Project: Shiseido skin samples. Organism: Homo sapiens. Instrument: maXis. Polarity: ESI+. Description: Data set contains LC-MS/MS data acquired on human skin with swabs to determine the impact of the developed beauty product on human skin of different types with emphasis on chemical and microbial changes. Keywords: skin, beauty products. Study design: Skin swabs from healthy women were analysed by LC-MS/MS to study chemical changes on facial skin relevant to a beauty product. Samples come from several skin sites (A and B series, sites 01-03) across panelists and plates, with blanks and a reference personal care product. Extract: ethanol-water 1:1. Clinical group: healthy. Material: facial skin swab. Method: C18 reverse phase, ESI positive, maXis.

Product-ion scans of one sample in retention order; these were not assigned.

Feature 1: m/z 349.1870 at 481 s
149.0593 96
244.2720 15
272.8403 87
285.2560 100
286.8743 48
314.8760 100
344.8286 32

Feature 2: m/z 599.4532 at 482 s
284.2658 7
382.3279 8
408.3359 9
409.3396 10
426.3594 6
458.8465 5
528.7497 6
570.7841 5
597.4097 16
599.4510 100

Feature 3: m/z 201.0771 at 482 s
200.1146 14
200.9666 21
201.0758 100
201.1006 14

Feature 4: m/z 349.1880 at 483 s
83.0215 14
235.1639 11
271.0883 12
271.1997 10
273.8441 10
280.8972 10
301.8826 13
329.2002 15
332.3102 10
349.1868 100

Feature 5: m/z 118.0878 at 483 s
117.0690 22
118.0341 18
118.0701 22
118.0872 100

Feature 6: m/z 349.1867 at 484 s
301.8817 17
349.1900 100

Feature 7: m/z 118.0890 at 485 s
118.0868 100
118.1286 25

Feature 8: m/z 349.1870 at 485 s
255.0588 10
301.8881 7
302.8971 9
320.8972 7
331.3152 8
332.2599 8
349.1855 100

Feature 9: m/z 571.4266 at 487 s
99.0812 63
133.0887 64
307.2621 45
444.2284 48
458.8271 44
462.8181 43
528.0036 63
536.9852 67
569.3581 87
569.4092 100

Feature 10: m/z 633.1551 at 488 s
177.1074 6
434.7667 3
526.6793 5
537.7283 4
552.7491 4
567.7739 5
582.7303 4
630.3845 5
631.4378 17
633.1544 100

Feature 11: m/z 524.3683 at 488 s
115.1143 6
173.1545 6
185.1378 6
218.8906 4
246.1112 4
371.2598 5
442.7886 4
486.3803 4
522.5952 8
524.3634 100

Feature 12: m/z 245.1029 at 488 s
110.0829 100
124.0901 67
135.1156 75
171.9730 55
212.1412 65

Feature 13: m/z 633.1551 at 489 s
163.1065 4
255.1458 5
300.0625 5
339.3210 5
482.2948 4
630.4202 4
631.4225 15
631.4509 11
631.5065 4
633.1486 100

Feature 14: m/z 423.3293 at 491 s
122.9669 5
175.0125 6
308.9012 8
342.8430 10
360.8505 30
361.8541 6
376.9007 9
377.2167 6
421.3245 7
423.3242 100

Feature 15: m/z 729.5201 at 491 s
174.0753 4
340.3490 5
434.2502 5
559.8185 4
617.2560 3
680.4590 3
695.6774 4
709.7108 8
727.6791 4
729.5107 100

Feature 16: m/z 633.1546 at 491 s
79.0554 24
171.1740 20
296.8799 19
380.8181 15
414.8147 21
444.7736 18
540.7879 20
600.6901 18
631.4417 29
633.1601 100

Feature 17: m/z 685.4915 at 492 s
221.1299 3
292.2211 3
375.1931 5
400.8414 3
620.3923 3
661.9575 3
674.5004 3
682.4913 3
683.0784 4
685.4866 100

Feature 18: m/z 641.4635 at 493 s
173.1149 3
257.2437 2
384.3001 3
391.3144 3
503.7533 3
506.3352 3
607.7124 3
639.4393 4
639.9446 3
641.4622 100

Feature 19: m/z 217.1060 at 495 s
164.9341 11
200.9272 12
217.1054 100

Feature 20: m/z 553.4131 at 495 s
222.9059 4
264.2703 4
383.2248 5
458.7915 4
533.7424 4
536.7610 4
537.7549 6
551.0909 4
551.3839 7
553.4057 100

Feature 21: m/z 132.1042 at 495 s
100.0741 56
109.8447 13
111.0203 54
114.9593 46
115.9676 54
116.9702 42
126.9665 57
132.1008 100

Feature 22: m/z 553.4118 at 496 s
115.1139 9
119.9568 9
177.1129 9
347.1760 7
506.8168 9
516.7478 9
532.7421 8
550.3761 8
550.9296 12
553.4133 100

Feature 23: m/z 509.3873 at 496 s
103.0527 15
336.1582 20
382.8410 13
446.8104 12
464.7945 11
506.8095 12
507.0155 13
509.3827 100

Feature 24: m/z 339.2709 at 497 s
96.9825 5
184.8882 20
284.8274 13
319.8436 18
337.1018 49
337.2835 21
339.2661 100

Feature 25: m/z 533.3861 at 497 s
82.9469 21
115.1130 14
177.1161 18
238.9175 14
286.1324 15
288.8653 13
465.3703 14
531.1163 13
531.2803 15
533.3843 100

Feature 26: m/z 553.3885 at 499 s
99.0811 3
189.0468 3
231.1950 4
332.2213 4
402.7555 3
471.9724 3
503.3305 3
527.9824 3
551.4055 3
553.3810 100

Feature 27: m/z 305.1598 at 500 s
213.0858 70
272.2318 81
295.3365 32
303.1080 100

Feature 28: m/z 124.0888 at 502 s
123.0898 19
123.9916 3
124.0380 6
124.0594 4
124.0886 100
124.1518 2

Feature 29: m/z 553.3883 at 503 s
81.0731 8
197.1341 7
252.1235 8
257.1988 9
419.2373 8
428.2864 8
465.2898 7
537.0001 18
540.4985 11
553.3818 100

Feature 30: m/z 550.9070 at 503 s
115.1327 100
186.9515 95
239.9782 83
247.9362 64
430.9073 99
470.7202 60
486.7349 68
532.5028 75
545.3641 71
549.3602 70
